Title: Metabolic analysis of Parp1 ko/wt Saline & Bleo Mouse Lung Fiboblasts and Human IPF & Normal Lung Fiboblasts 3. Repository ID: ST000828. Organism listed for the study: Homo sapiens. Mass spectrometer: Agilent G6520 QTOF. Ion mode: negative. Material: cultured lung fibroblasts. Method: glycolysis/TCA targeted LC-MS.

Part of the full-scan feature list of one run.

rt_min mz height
0.48 210.931 2.0e3
1.06 805.988 3.0e5
1.06 1040.041 2.6e5
1.06 997.013 7.4e4
1.06 727.993 6.6e4
1.06 705.990 6.6e4
1.06 896.015 2.5e4
1.06 827.985 2.0e4
1.06 581.956 1.5e4
1.06 785.978 1.1e4
1.06 605.996 6.0e3
1.06 693.970 5.2e3
1.06 481.963 4.9e3
1.06 357.931 4.3e3
1.06 978.975 3.5e3
1.06 989.014 3.3e3
1.06 593.977 3.3e3
1.06 1176.233 3.3e3
1.06 1090.038 2.9e3
1.06 305.247 2.9e3
1.06 603.956 2.6e3
1.06 889.019 2.3e3
1.06 469.946 2.2e3
1.06 877.003 2.1e3
1.06 796.021 2.1e3
1.06 941.003 1.8e3
1.06 503.965 1.5e3
1.06 1092.132 1.4e3
1.18 263.053 1.3e3
1.66 285.100 2.2e3
1.67 426.357 2.2e3
1.69 409.309 1.5e3
1.81 286.911 1.7e3
1.86 176.044 1.8e3
1.86 248.043 1.3e3
1.87 599.527 1.5e3
1.89 1062.017 1.9e3
2.05 393.276 2.2e3
2.09 393.274 2.0e3
2.10 402.312 2.3e3
2.10 437.301 1.9e3
2.12 417.320 6.1e3
2.12 426.357 5.0e3
2.14 121.031 1.9e3
2.15 461.346 1.8e3
2.15 421.154 1.6e3
2.15 366.335 1.5e3
2.17 336.326 5.7e3
2.17 418.323 1.6e3
2.19 427.360 1.4e3
2.20 393.095 1.5e3
2.20 233.154 1.3e3
2.22 1090.034 1.9e3
2.22 938.000 1.6e3
2.24 1040.040 2.2e5
2.24 880.020 1.9e4
2.24 357.932 2.6e3
2.24 593.977 2.3e3
2.24 305.015 1.7e3
2.24 889.018 1.5e3
2.24 877.001 1.4e3
2.25 119.036 3.5e5
2.25 805.987 3.1e5
2.25 705.991 5.3e4
2.25 261.061 1.6e4
2.25 855.977 1.3e4
2.25 151.054 5.2e3
2.25 693.969 3.9e3
2.25 481.963 3.7e3
2.25 691.974 2.7e3
2.25 305.246 2.6e3
2.25 503.963 1.5e3
2.25 305.020 1.5e3
2.25 1092.136 1.4e3
2.27 996.012 4.7e5
2.27 727.992 5.8e4
2.27 896.016 5.0e4
2.27 982.993 4.4e4
2.27 966.995 3.5e4
2.27 827.984 1.7e4
2.27 283.263 1.6e4
2.27 581.957 1.2e4
2.27 785.978 7.5e3
2.27 1033.988 7.1e3
2.27 1176.236 6.7e3
2.27 605.996 6.3e3
2.27 978.976 6.0e3
2.27 796.020 3.3e3
2.27 281.248 3.3e3
2.27 1046.004 3.1e3
2.27 1072.054 3.1e3
2.27 253.216 3.0e3
2.27 242.176 2.8e3
2.27 603.958 2.7e3
2.27 882.994 2.6e3
2.27 113.021 2.6e3
2.27 227.201 2.5e3
2.27 205.158 2.4e3
2.27 989.014 2.3e3
2.27 241.216 2.2e3
2.27 469.942 2.2e3
2.27 303.231 2.1e3
2.27 171.137 2.1e3
2.27 866.999 2.0e3
2.27 976.003 1.8e3
2.27 757.970 1.8e3
2.27 1020.029 1.5e3
2.27 1148.199 1.5e3
2.27 952.019 1.4e3
2.27 627.996 1.3e3
2.32 167.038 1.7e3
2.32 298.046 1.5e3
2.35 896.016 2.0e4
2.35 728.995 5.2e3
2.35 481.963 2.7e3
2.35 1176.238 2.3e3
2.35 999.015 1.6e3
2.37 239.059 2.6e4
2.37 223.028 1.8e4
2.37 313.077 1.7e4
2.37 149.009 4.0e3
2.37 256.236 2.3e3
2.37 371.063 1.4e3
2.39 982.991 3.6e4
2.39 165.040 2.0e4
2.39 91.022 3.4e3
2.39 882.996 1.6e3
2.39 152.930 1.4e3
2.40 297.046 4.8e3
2.45 1008.007 2.3e3
2.45 150.933 2.0e3
2.47 984.991 1.5e3
2.49 715.971 2.2e3
2.49 249.034 1.9e3
2.49 884.006 1.4e3
2.50 955.972 3.8e5
2.50 940.000 1.1e4
2.50 755.982 2.5e3
2.50 1005.971 2.5e3
2.52 393.095 7.2e3
2.54 409.310 3.3e4
2.54 211.133 6.8e3
2.54 357.119 3.7e3
2.54 121.034 2.0e3
2.54 369.243 1.5e3
2.54 241.064 1.3e3
2.55 235.180 3.4e3
2.57 233.153 4.3e3
2.57 134.893 3.4e3
2.68 409.091 2.7e3
2.70 208.934 1.9e3
2.75 287.053 4.1e3
2.77 412.107 2.0e3
2.77 258.920 1.5e3
2.78 255.088 2.9e3
2.85 289.050 1.6e3
2.88 411.106 1.1e4
2.90 375.130 4.7e3
3.00 1040.037 5.2e4
3.13 208.071 1.4e3
3.25 421.225 3.1e4
3.28 1005.970 1.7e3
3.30 285.100 2.7e3
3.36 293.177 1.7e3
3.41 217.002 3.5e3
3.46 250.144 1.7e3
3.56 265.147 4.7e3
3.56 128.034 1.4e3
3.61 325.184 2.1e3
3.73 311.168 2.3e3
3.76 313.040 3.9e3
3.78 171.137 1.9e3
3.80 248.972 1.4e4
3.84 428.128 3.4e3
3.84 89.024 2.9e3
3.88 248.043 3.1e3
3.89 311.295 2.5e3
3.93 245.042 8.5e4
3.93 209.066 1.4e4
3.94 427.125 1.5e4
3.98 426.128 3.9e3
4.04 134.046 1.1e4
4.06 391.016 1.5e3
4.08 247.040 3.1e4
4.08 59.014 5.4e3
4.08 379.251 5.2e3
4.08 101.024 3.6e3
4.08 277.142 1.5e3
4.09 283.264 3.6e5
4.09 277.144 1.6e3
4.13 246.046 6.9e3
4.16 281.249 1.9e3
4.18 429.125 2.4e3
4.24 269.248 2.8e3
4.24 908.051 1.4e3
4.29 281.247 1.8e3
4.31 351.222 1.3e3
4.36 255.232 6.6e4
4.36 121.032 1.4e3
4.38 351.217 1.3e3
4.44 241.072 3.9e4
4.44 249.035 2.3e3
4.44 257.238 1.3e3
4.46 249.031 2.5e3
4.47 241.215 2.5e3
4.57 297.243 1.5e3
4.62 313.040 1.7e3
4.64 249.034 2.8e3
4.69 227.201 3.1e3
5.15 176.044 2.0e3
5.19 199.169 3.6e3
5.24 241.217 1.5e3
5.47 249.032 3.5e3
5.95 980.016 7.0e5
5.95 880.020 7.9e3
5.95 1030.011 3.9e3
5.95 691.974 1.8e3
6.00 138.019 2.3e3
6.00 284.267 1.3e3
6.02 208.071 1.4e3
6.08 134.895 1.7e3
6.08 210.931 1.6e3
6.15 154.946 1.7e3
6.26 176.047 1.4e3
6.35 121.031 1.4e3
6.38 241.216 1.4e3
6.43 248.042 1.3e3
6.55 116.971 1.4e3
6.73 249.033 3.9e3
6.75 258.920 1.9e3
6.84 908.051 1.4e3
6.86 249.033 3.7e3
6.86 605.996 1.9e3
6.88 121.031 1.4e3
6.91 1005.970 1.7e3
7.04 193.053 1.9e3
7.09 807.989 1.6e3
7.14 581.957 2.2e3
7.19 135.032 1.4e3
7.38 207.069 8.1e3
7.39 959.973 2.3e3
7.46 143.107 3.5e3
7.46 171.137 1.9e3
7.51 939.999 4.7e3
7.51 755.983 1.6e3
7.52 955.971 2.0e5
7.82 957.968 6.5e4
7.82 956.973 3.8e4
7.89 983.996 2.2e3
7.89 270.208 1.7e3
7.89 284.267 1.6e3
7.91 727.992 7.9e3
7.94 997.012 2.1e4
7.94 129.091 1.4e3
7.96 175.042 1.1e4
8.04 154.946 1.9e3
8.12 208.071 1.5e3
8.14 249.033 3.8e3
8.14 245.043 1.4e3
8.17 227.200 1.7e3
8.20 241.216 1.3e3
8.22 193.051 1.7e3
8.25 827.985 2.9e3
8.25 115.075 2.5e3
8.47 248.043 1.4e3
8.49 243.178 4.7e3
8.50 278.152 4.3e3
8.54 242.175 3.0e4
8.54 171.138 1.5e3
8.65 427.262 1.6e3
8.67 391.283 2.9e3
8.67 427.259 1.6e3
8.70 171.137 1.6e3
8.72 210.931 1.6e3
8.75 208.934 3.5e3
8.85 285.101 1.9e3
8.90 241.216 1.3e3
9.00 228.160 4.9e3
9.03 242.173 1.3e3
9.05 176.043 1.3e3
9.10 121.029 1.9e4
9.12 285.100 2.0e3
9.23 245.041 1.6e3
9.31 249.033 4.2e3
9.38 143.106 1.4e3
9.56 208.934 3.7e3
9.56 214.144 2.5e3
9.63 193.053 1.4e3
9.73 227.201 1.4e3
9.73 248.043 1.4e3
9.94 232.923 1.7e3
9.96 116.972 1.3e3
9.99 284.266 1.4e3
10.06 171.137 1.5e3
10.31 258.919 1.7e3
10.31 284.265 1.4e3
10.46 1040.036 8.0e4
10.46 896.013 6.1e3
10.46 1176.231 1.4e3
10.46 305.018 1.4e3
10.76 232.925 2.1e3
10.81 285.100 1.6e3
11.05 125.042 6.2e3
11.09 959.983 2.3e3
11.19 161.009 2.3e3
11.20 1040.038 7.5e4
11.20 896.015 4.2e3
11.22 706.992 2.4e3
11.24 285.099 1.4e3
11.25 217.002 4.4e3
11.27 437.085 5.8e3
11.39 128.035 1.7e3
11.44 249.035 3.0e3
11.55 249.033 2.9e3
11.60 286.910 1.8e3
11.72 210.930 1.6e3
11.75 261.059 6.5e3
11.77 980.016 1.5e6
11.77 805.986 3.3e5
11.77 119.036 3.2e5
11.77 996.012 3.1e5
11.77 1040.039 2.4e5
11.77 705.990 4.9e4
11.77 727.992 3.9e4
11.77 880.020 3.8e4
11.77 982.999 3.5e4
11.77 966.995 2.8e4
11.77 896.015 2.1e4
11.77 827.984 1.2e4
11.77 855.977 1.1e4
11.77 581.957 8.3e3
11.77 1176.233 5.5e3
11.77 605.995 5.3e3
11.77 785.977 5.1e3
11.77 940.002 5.0e3
11.77 978.975 4.3e3
11.77 1062.016 4.0e3
11.77 691.974 3.9e3
11.77 151.054 3.4e3
11.77 1033.987 3.3e3
11.77 305.018 3.2e3
11.77 989.011 2.9e3
11.77 387.022 2.6e3
11.77 357.929 2.4e3
11.77 262.062 2.3e3
11.77 887.984 2.2e3
11.77 481.964 2.1e3
11.77 780.026 2.1e3
11.77 223.022 2.1e3
11.77 1031.014 2.1e3
11.77 889.017 2.1e3
11.77 1090.032 2.0e3
11.77 796.018 2.0e3
11.77 1046.009 1.8e3
11.77 171.137 1.8e3
11.77 603.959 1.8e3
11.77 877.000 1.8e3
11.77 1008.001 1.6e3
11.77 284.267 1.5e3
11.77 469.942 1.5e3
11.77 509.014 1.5e3
11.77 868.000 1.5e3
11.77 1010.017 1.3e3
11.78 249.030 1.9e3
11.78 345.008 1.4e3
11.83 163.024 2.7e3
11.85 896.013 8.3e3
11.85 305.023 1.4e3
11.95 286.911 2.3e3
12.02 996.010 1.6e5
12.02 727.992 1.4e4
12.02 896.014 8.3e3
12.02 827.984 5.1e3
12.02 261.060 5.0e3
12.02 1042.040 3.8e3
12.02 1176.234 3.5e3
12.02 581.955 2.6e3
12.02 978.977 2.1e3
12.02 345.015 1.7e3
12.02 959.977 1.7e3
12.03 249.033 1.4e3
12.03 939.998 1.4e3
12.30 345.011 1.5e3
12.30 387.023 1.3e3
12.35 896.016 4.2e3
12.50 142.019 3.2e3
12.55 223.024 2.5e3
12.55 181.008 1.7e3
12.60 896.014 4.4e3
12.60 1176.234 2.0e3
12.61 92.927 1.9e3
12.61 222.935 1.6e3
12.63 246.979 1.8e3
12.66 59.014 1.2e4
12.68 141.016 5.2e4
12.68 176.983 4.8e3
12.71 116.971 4.6e3
12.71 118.969 1.6e3
12.78 305.021 2.5e3
12.78 258.847 1.5e3
